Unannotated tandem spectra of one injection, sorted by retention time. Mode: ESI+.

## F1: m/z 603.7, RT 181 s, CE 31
595.9:10 593.1:14 592.3:14 590.7:18 590.0:22 589.2:8 588.1:24 583.4:7 577.2:18 563.5:8 560.3:9 559.4:100 532.3:7 531.2:9

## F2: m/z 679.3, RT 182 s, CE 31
668.3:23 655.7:25 613.8:56 609.2:24 606.6:14 600.9:32 578.1:12 564.8:15 564.0:100 560.2:11 488.5:13 449.3:13 263.1:38 235.2:52

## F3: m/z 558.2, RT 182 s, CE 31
550.4:53 549.2:34 546.0:6 544.9:29 524.6:6 514.7:4 513.6:100 497.0:27 467.4:4 438.1:6 416.3:6 341.1:4 245.1:21 217.1:8

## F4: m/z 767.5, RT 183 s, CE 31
756.9:52 756.2:75 755.4:100 752.1:51 736.5:43 728.0:33 699.0:27 681.7:33 674.2:40 663.6:27 644.7:63 606.0:22 570.3:26 520.9:31

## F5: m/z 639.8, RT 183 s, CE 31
627.7:30 623.2:30 614.8:29 606.0:33 595.5:53 570.5:100 567.1:25 561.6:30 559.4:17 556.6:30 539.8:19 521.0:62 511.7:32 483.8:29

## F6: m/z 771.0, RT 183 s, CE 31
746.1:6 727.4:15 726.4:100 724.8:5 724.2:14 720.2:9 717.5:16 716.8:18 699.1:6 695.1:5 693.5:55 683.8:5 650.2:5 608.4:12

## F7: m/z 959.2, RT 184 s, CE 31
943.8:18 942.7:24 931.5:17 920.2:100 898.3:22 889.3:24 888.4:19 877.7:16 853.2:20 836.4:16 830.8:22 763.4:18 664.2:26 644.6:21

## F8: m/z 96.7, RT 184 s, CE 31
97.1:17 79.1:48 69.2:100 57.3:6 56.3:6 55.1:20

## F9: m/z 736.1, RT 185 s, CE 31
718.4:32 717.4:98 711.5:26 683.1:54 682.5:42 680.0:21 679.3:54 605.6:39 568.7:100 476.1:36 459.3:26 448.2:21 431.2:24 377.2:55

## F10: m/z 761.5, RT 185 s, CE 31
748.2:28 745.6:24 717.6:88 717.0:27 711.7:100 711.0:83 706.7:34 679.4:62 605.4:42 577.3:45 569.0:73 568.4:50 559.2:56 478.2:37

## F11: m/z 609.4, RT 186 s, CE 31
600.1:9 599.3:56 595.1:27 577.3:19 570.6:12 569.4:16 568.7:100 565.8:13 560.0:12 559.1:10 538.4:18 532.4:14 495.6:8 478.1:9

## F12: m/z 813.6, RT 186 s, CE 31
791.4:50 779.5:7 778.4:19 766.8:21 726.5:100 725.9:14 720.1:5 717.9:6 717.1:27 694.3:7 693.4:41 649.7:5 600.1:5 537.5:7

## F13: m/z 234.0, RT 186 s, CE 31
217.1:100

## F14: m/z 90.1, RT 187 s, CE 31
90.1:3 72.0:100 62.0:74 61.2:25 60.0:3

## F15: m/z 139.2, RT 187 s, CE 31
139.1:72 125.0:4 121.0:100 112.2:5 111.2:40 110.0:8 107.1:7 95.1:9 93.1:4 83.0:7 80.9:4

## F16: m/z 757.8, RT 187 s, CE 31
744.6:16 743.8:11 712.7:45 707.8:100 706.8:11 703.3:17 675.2:13 674.5:20 600.8:18 577.3:17 563.9:47 560.2:13 559.2:20 478.2:17

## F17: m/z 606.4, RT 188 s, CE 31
595.9:29 594.8:36 591.8:12 591.2:10 577.1:23 567.1:8 564.0:100 562.9:11 559.3:10 534.9:26 492.1:7 478.2:11 423.2:7 201.0:7

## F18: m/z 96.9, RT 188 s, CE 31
97.0:5 79.1:63 69.2:100 55.1:92

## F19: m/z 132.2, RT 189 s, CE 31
86.2:100

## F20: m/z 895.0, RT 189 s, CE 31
879.4:7 878.5:9 877.5:8 860.6:7 845.4:8 839.2:32 838.3:100 829.3:13 813.5:7 812.9:12 807.4:11 789.4:8 707.8:7 663.4:8

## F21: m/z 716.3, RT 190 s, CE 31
702.6:33 670.3:100 669.6:54 663.5:44 651.1:47 610.1:33 605.9:56 597.0:38 570.9:45 570.3:70 561.6:40 559.3:40 556.4:31 520.9:70

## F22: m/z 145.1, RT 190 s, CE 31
127.0:50 103.1:6 99.1:3 86.2:6 85.1:100

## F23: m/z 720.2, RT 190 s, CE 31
705.3:26 699.8:15 670.1:100 662.4:54 648.3:16 630.2:14 624.4:21 605.6:15 577.2:34 559.2:38 550.4:20 514.2:15 513.6:34 478.2:33

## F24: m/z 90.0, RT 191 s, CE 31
90.2:4 73.1:7 72.0:100 61.8:91 60.7:5 60.0:5

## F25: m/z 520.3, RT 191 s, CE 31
503.2:100

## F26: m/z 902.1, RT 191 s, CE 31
887.1:11 878.2:20 877.3:11 873.4:11 853.6:15 852.8:100 852.0:78 843.3:30 822.7:19 798.8:10 785.3:11 754.6:17 663.6:16 605.2:13

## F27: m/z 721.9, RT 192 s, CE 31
711.4:46 679.4:100 663.6:29 660.5:60 641.9:26 617.1:35 605.9:43 597.2:28 571.1:37 570.3:75 568.8:37 561.6:33 521.3:26 520.7:34

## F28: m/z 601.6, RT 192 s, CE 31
586.2:11 577.3:10 576.6:13 570.4:31 568.8:100 565.6:30 562.5:10 561.7:14 542.9:12 538.4:10 521.4:10 520.8:17 510.1:11 426.8:12

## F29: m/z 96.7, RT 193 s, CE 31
79.2:40 78.3:6 69.1:100 59.1:5 55.1:17

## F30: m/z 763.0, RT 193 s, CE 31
751.4:3 725.4:3 724.1:100 723.4:8 718.2:4 714.6:7 691.0:45 686.4:4 657.9:3

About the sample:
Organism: Rattus norvegicus
Instrument: Thermo Q Exactive Orbitrap
Method: positive mode, reversed phase C18-PFP
Material: brain tissue
Sample: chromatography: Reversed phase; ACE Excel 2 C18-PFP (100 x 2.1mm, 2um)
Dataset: Cocaine administration and withdrawal
Repository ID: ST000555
